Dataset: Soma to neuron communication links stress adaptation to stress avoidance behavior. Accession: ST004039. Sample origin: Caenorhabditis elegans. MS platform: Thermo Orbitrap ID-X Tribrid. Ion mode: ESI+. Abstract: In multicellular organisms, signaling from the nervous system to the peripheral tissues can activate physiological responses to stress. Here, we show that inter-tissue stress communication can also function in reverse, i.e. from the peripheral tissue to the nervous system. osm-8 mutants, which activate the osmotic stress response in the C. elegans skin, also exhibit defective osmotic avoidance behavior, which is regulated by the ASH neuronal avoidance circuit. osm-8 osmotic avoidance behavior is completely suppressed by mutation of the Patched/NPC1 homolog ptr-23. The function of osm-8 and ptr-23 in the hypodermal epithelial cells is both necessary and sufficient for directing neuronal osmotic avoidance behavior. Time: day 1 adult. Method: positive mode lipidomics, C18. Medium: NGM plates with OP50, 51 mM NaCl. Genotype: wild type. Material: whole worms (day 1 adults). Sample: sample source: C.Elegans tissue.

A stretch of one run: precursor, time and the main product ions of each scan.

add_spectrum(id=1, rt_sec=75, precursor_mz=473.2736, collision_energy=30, mass=[59.060,60.081,119.085], y=[100,5,9])

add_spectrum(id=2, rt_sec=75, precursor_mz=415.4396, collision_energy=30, mass=[119.085,120.089], y=[100,6])

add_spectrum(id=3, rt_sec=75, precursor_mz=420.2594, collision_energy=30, mass=[64.997,67.966,123.116,351.013], y=[86,92,100,86])

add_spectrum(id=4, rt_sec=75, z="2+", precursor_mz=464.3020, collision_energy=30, mass=[97.030,102.091,114.581,119.086,123.117,131.461,157.614,159.065,216.124,313.206,356.739,414.262,464.304,485.287,629.399], y=[24,56,20,29,40,23,19,19,68,35,26,22,100,24,25])

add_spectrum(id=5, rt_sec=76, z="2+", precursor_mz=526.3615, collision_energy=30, mass=[123.117,128.107,184.170,202.107,284.186,302.194,334.728,375.766,376.269,385.271,467.349,485.286,526.360,567.366,585.369,668.448,868.550,869.552], y=[16,6,5,11,10,4,11,18,8,8,4,7,100,5,6,5,49,20])

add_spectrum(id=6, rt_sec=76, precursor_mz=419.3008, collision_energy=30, mass=[99.044,119.086,120.089,121.092,236.104,419.302], y=[14,49,49,18,45,100])

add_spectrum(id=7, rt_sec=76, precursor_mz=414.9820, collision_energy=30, mass=[119.085], y=[100])

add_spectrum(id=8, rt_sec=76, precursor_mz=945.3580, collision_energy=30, mass=[184.074,185.078,209.010,218.104,395.275,682.579,778.034,817.162,861.915], y=[100,24,28,26,24,22,24,29,22])

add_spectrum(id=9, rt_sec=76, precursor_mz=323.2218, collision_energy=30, mass=[99.912,107.085,109.101,121.102,123.116,149.133], y=[69,85,91,99,91,100])

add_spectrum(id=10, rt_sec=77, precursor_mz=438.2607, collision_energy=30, mass=[266.248,304.123], y=[100,6])

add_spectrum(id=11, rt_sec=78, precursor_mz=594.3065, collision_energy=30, mass=[119.086,120.081,180.102,259.832,411.043], y=[95,72,100,31,32])

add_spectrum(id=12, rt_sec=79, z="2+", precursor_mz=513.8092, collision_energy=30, mass=[119.086,123.117,184.073,184.170,202.108,215.114,216.123,217.127,234.178,290.048,334.728,335.232,346.150,406.750,513.804,729.426,742.882,877.306], y=[52,58,88,24,32,20,100,16,18,19,30,20,37,81,87,16,16,17])

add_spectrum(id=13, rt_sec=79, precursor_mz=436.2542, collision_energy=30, mass=[74.097,98.938,99.044,113.060,248.131], y=[100,75,93,87,78])

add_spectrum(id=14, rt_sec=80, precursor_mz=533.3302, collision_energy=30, mass=[59.060,88.113,118.122,282.020], y=[66,43,100,43])

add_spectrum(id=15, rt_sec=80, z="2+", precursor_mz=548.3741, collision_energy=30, mass=[123.117,146.118,184.169,202.107,265.163,307.808,346.221,356.741,386.283,397.780,498.332,548.376,912.582,913.598,937.100], y=[13,20,8,10,9,8,9,14,8,23,18,100,26,12,8])

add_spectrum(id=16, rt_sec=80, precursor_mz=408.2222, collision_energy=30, mass=[56.032,85.065,88.112,97.065,99.044], y=[67,90,69,100,70])

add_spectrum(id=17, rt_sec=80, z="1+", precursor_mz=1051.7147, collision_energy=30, mass=[116.859,123.116,166.160,184.170,202.108,209.059,302.198,312.313,385.270,400.060,467.349,585.382,615.518,668.453,700.409,750.527,868.550,1051.716], y=[4,4,5,5,5,5,6,3,22,4,15,4,4,15,3,14,10,100])

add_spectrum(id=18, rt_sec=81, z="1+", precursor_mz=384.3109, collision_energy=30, mass=[67.040,71.886,88.112,119.085,123.081,123.117,127.056,176.840,384.313], y=[25,33,88,84,30,39,27,26,100])

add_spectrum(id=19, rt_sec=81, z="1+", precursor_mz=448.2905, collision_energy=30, mass=[88.112,113.060,133.065,136.974,195.004,436.770], y=[100,33,59,37,51,32])

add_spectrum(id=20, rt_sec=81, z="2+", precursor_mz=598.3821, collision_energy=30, mass=[184.169,233.477,406.749,407.250,447.787,448.288,548.340,548.841,598.383,743.462,751.285,1012.600,1013.604], y=[14,7,10,10,11,15,27,18,100,8,8,18,10])

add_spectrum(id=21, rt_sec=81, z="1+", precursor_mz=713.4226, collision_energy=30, mass=[84.080,123.117,184.073,216.123,216.149,242.140,285.181,298.202,481.825,499.303,713.426], y=[8,18,48,100,6,6,8,37,5,18,44])

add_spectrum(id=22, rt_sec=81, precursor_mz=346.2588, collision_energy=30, mass=[66.185,94.365,97.065,123.081,161.755,185.627,200.635,213.471], y=[85,84,95,96,100,90,80,98])

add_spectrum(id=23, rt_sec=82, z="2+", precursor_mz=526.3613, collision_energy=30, mass=[123.117,128.107,202.107,284.186,302.195,334.727,335.232,375.767,376.268,385.268,467.350,485.286,526.361,567.362,585.373,668.447,868.551,869.554], y=[17,5,14,7,5,10,4,18,6,10,5,7,100,4,9,5,48,18])

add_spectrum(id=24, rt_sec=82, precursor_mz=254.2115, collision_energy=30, mass=[100.112,139.138,140.981,155.107,179.107,209.193,218.993,254.213], y=[99,45,34,100,46,35,41,51])

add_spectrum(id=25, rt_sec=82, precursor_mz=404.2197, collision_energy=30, mass=[88.112,150.163,200.821,267.148,331.132,387.193], y=[62,26,27,26,100,41])

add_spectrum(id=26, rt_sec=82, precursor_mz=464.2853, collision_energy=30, mass=[97.065,123.080,123.117,216.124], y=[52,46,60,100])

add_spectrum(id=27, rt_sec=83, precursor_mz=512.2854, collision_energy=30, mass=[82.061,88.113,133.086,135.154,319.194], y=[40,48,100,49,42])

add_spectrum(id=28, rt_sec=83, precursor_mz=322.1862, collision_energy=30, mass=[52.943,65.496,100.652,101.525,135.117,298.532], y=[83,95,80,100,92,83])

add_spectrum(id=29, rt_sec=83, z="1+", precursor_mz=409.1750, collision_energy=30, mass=[50.028,60.922,65.899,135.117,153.127,159.012,341.949,357.177,362.978,409.172], y=[15,14,14,26,14,13,14,16,15,100])

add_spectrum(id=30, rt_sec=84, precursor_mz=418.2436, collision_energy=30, mass=[88.112,99.044,119.086,120.089,249.791], y=[100,49,82,80,35])

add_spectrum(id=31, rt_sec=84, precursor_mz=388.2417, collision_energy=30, mass=[88.112,184.169,332.134,388.241], y=[12,100,7,5])

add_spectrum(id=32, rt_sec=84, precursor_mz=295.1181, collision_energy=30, mass=[54.075,73.907,83.049,95.086,109.101,123.117,127.076,133.065,137.133,207.139,277.215,295.115], y=[22,17,32,30,41,35,29,28,23,23,36,100])

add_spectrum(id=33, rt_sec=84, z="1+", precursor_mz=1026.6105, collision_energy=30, mass=[123.117,141.830,166.160,184.170,202.107,216.123,285.181,298.201,360.164,385.271,429.222,499.297,529.317,661.415,725.411,812.489,884.711,1026.611], y=[16,8,17,35,7,25,10,21,17,15,10,9,11,8,11,9,8,100])

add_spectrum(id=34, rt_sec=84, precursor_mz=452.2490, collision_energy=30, mass=[88.112,97.065,120.014,261.233,262.218,280.267,374.300], y=[95,100,58,59,57,61,64])

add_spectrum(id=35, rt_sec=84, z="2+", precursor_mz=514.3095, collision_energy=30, mass=[123.117,166.160,202.108,216.123,284.683,285.177,292.863,306.200,334.728,335.233,337.189,340.414,360.167,406.748,407.248,485.294,514.309,963.182], y=[86,22,44,88,24,24,22,25,86,29,27,22,75,77,44,30,100,22])

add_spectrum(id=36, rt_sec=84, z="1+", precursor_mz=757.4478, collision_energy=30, mass=[85.031,123.117,184.072,216.123,298.203,391.734,469.396,505.674,757.448], y=[7,12,34,100,21,7,7,7,51])

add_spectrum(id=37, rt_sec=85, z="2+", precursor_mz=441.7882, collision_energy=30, mass=[102.091,123.117,128.107,159.065,202.107,216.123,217.127,234.177,284.185,334.728,335.229,385.268,441.788,485.284,585.374,586.375,699.406,700.406], y=[100,44,5,5,21,69,6,15,17,49,16,6,82,19,26,6,34,11])

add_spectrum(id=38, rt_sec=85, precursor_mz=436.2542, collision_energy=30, mass=[99.043,146.036,239.127,288.051,303.123], y=[100,67,59,57,85])

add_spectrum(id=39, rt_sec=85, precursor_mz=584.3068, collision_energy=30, mass=[89.060,123.117,133.086,202.107,249.093,478.055], y=[100,97,87,59,60,59])

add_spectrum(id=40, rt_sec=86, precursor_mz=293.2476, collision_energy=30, mass=[117.951,123.082,293.250], y=[62,70,100])

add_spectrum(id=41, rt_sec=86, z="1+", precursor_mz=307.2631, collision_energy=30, mass=[95.086,109.101,109.983,121.102,123.116,128.962,137.133,149.132,165.128,169.086,219.138,289.218,307.265], y=[28,31,30,30,44,31,30,68,30,33,100,74,69])

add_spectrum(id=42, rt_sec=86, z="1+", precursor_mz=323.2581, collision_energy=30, mass=[109.101,111.080,121.101,149.133,187.129,323.261], y=[72,56,86,66,57,100])

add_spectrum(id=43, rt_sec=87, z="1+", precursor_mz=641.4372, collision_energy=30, mass=[102.091,141.160,184.073,258.171,298.199,385.268,641.441], y=[67,17,61,29,18,39,100])

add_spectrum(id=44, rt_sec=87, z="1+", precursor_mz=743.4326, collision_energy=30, mass=[118.880,184.073,209.060,216.123,227.858,246.133,743.434], y=[20,100,65,37,22,54,41])

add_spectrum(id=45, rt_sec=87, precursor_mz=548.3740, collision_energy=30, mass=[102.091,119.086,123.117,146.118,184.170,287.898,397.778,498.331,498.832,513.054,548.374], y=[68,30,33,96,33,25,44,33,37,32,100])

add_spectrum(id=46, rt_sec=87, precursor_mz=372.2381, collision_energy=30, mass=[67.099,88.112,123.117,151.148,216.123,251.034,294.805,372.241], y=[49,100,65,55,53,54,50,59])

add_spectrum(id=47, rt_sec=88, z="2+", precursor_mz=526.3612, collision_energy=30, mass=[123.117,184.169,202.107,284.186,302.197,334.727,375.767,376.268,385.270,476.318,476.817,485.285,526.361,567.364,585.375,768.463,868.552,869.553], y=[12,14,8,6,4,11,27,12,5,11,6,6,100,6,8,4,26,11])

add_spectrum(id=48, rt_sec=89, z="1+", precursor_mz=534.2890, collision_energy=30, mass=[119.085,123.043,133.065,179.108,219.888,269.698], y=[100,9,11,12,11,10])

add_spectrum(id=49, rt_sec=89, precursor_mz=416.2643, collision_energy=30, mass=[88.112,119.085,120.089], y=[5,100,54])

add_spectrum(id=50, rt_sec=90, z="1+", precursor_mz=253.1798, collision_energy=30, mass=[51.906,85.103,107.085,253.182], y=[77,68,100,97])

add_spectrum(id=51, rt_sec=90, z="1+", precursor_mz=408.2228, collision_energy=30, mass=[57.083,61.893,63.976,69.034,70.031,97.064,113.060,123.057,123.080,129.098,159.095,184.072,206.856,298.346,306.696,324.163,391.108,403.392], y=[53,55,63,53,52,100,63,50,55,53,54,51,51,58,51,59,60,51])

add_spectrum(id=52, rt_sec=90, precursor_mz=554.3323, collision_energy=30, mass=[88.112,188.002,189.787,304.735], y=[100,6,6,6])

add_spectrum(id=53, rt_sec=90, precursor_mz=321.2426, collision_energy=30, mass=[64.074,233.154,303.233,321.244], y=[68,90,100,69])

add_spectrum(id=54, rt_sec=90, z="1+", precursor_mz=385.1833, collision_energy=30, mass=[50.053,88.112,97.065,102.091], y=[53,72,100,72])

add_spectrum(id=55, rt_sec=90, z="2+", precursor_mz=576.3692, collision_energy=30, mass=[123.117,184.073,202.106,209.342,291.466,334.728,401.318,485.284,576.367,598.292,641.076,868.555,1044.302,1119.149], y=[20,11,50,10,10,14,14,17,100,12,14,14,12,12])

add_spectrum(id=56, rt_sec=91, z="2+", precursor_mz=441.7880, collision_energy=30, mass=[102.091,119.085,123.117,202.107,216.123,217.126,234.177,234.679,284.186,334.728,335.229,441.788,485.286,585.375,586.381,628.416,699.406,700.408], y=[100,6,39,21,71,5,20,5,19,66,21,80,13,27,8,6,30,13])

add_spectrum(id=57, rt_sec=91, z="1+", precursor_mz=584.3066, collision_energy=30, mass=[74.829,76.791,88.511,109.760,110.830,133.086,465.858], y=[94,81,93,80,100,96,89])

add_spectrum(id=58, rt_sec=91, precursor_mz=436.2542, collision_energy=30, mass=[59.427,65.582,92.149,92.716,113.060,119.086,233.890], y=[70,76,60,62,100,79,65])

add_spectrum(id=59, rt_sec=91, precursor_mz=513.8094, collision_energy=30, mass=[88.112,89.060,100.112,105.981,123.117,166.043,202.108,209.109,216.123,334.728,356.703,369.226,369.395,406.748,463.764,513.811], y=[32,38,45,27,89,35,45,28,100,42,43,29,28,55,35,43])

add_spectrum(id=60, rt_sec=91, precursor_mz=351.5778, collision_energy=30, mass=[85.065,97.065,101.060,102.091,109.102,121.101,121.155,123.117,137.096,193.139,202.109,218.969,296.765,302.197,312.066], y=[38,68,67,81,45,49,33,100,41,67,67,37,37,38,32])

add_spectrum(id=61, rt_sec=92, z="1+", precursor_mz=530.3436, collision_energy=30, mass=[58.898,104.107,170.155,174.918,224.936,251.048,268.912], y=[57,65,100,67,68,56,60])

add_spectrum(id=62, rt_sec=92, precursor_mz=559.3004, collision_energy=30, mass=[63.156,66.446,75.744,128.070,226.118,519.063], y=[6,5,5,100,6,5])

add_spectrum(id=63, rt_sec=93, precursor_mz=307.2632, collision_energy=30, mass=[83.085,101.060,121.101,123.117,139.024,149.133,153.128,175.148,219.138,289.216,307.266], y=[30,31,38,45,26,49,37,31,52,35,100])

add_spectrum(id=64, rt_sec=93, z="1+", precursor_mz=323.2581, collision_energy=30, mass=[53.892,109.101,111.080,127.112,137.133,235.171,302.019,305.247,323.262], y=[51,69,60,62,55,63,46,70,100])

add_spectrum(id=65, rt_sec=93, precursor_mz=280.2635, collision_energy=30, mass=[104.992,120.372,133.064,280.263], y=[42,12,15,100])

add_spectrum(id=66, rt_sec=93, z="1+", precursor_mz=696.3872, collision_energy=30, mass=[184.052,184.073], y=[4,100])

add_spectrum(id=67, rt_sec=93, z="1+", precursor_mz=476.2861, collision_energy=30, mass=[51.967,88.112,119.086,144.839,149.925,162.114,370.418], y=[58,100,76,61,61,57,63])

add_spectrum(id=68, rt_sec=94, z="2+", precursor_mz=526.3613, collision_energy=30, mass=[123.117,184.169,202.107,284.186,334.727,335.229,375.767,376.269,385.271,476.318,476.817,485.282,526.362,567.365,585.377,768.464,868.552,869.557], y=[12,13,6,8,12,4,26,10,4,14,8,6,100,6,9,4,30,13])

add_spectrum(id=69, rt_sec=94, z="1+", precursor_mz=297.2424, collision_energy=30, mass=[50.921,65.031,84.080,99.897,109.101,137.096,146.886,201.879,279.231], y=[43,48,58,51,100,55,53,55,90])

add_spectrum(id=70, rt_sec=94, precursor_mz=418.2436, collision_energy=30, mass=[88.112,97.065,108.966,115.903,116.990,119.086,132.099,227.140], y=[100,56,45,45,50,62,47,47])

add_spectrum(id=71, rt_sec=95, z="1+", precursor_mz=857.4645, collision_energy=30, mass=[95.041,123.117,159.065,166.160,184.073,194.138,216.123,242.140,298.201,360.168,400.780,402.883,429.225,489.576,600.472,643.349,725.419,857.459], y=[6,24,9,7,25,5,100,8,28,14,6,6,9,5,6,25,7,36])

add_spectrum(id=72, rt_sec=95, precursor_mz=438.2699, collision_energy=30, mass=[58.971,83.901,88.112,89.060,143.918,204.097], y=[74,62,71,100,64,72])

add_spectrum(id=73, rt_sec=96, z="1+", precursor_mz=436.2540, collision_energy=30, mass=[50.147,56.200,78.388,141.899,149.866,187.511,209.107], y=[93,95,95,91,90,100,92])

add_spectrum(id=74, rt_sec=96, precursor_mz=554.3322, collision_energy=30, mass=[61.385,80.762,88.112,115.568,153.509,176.546], y=[5,4,100,5,5,4])
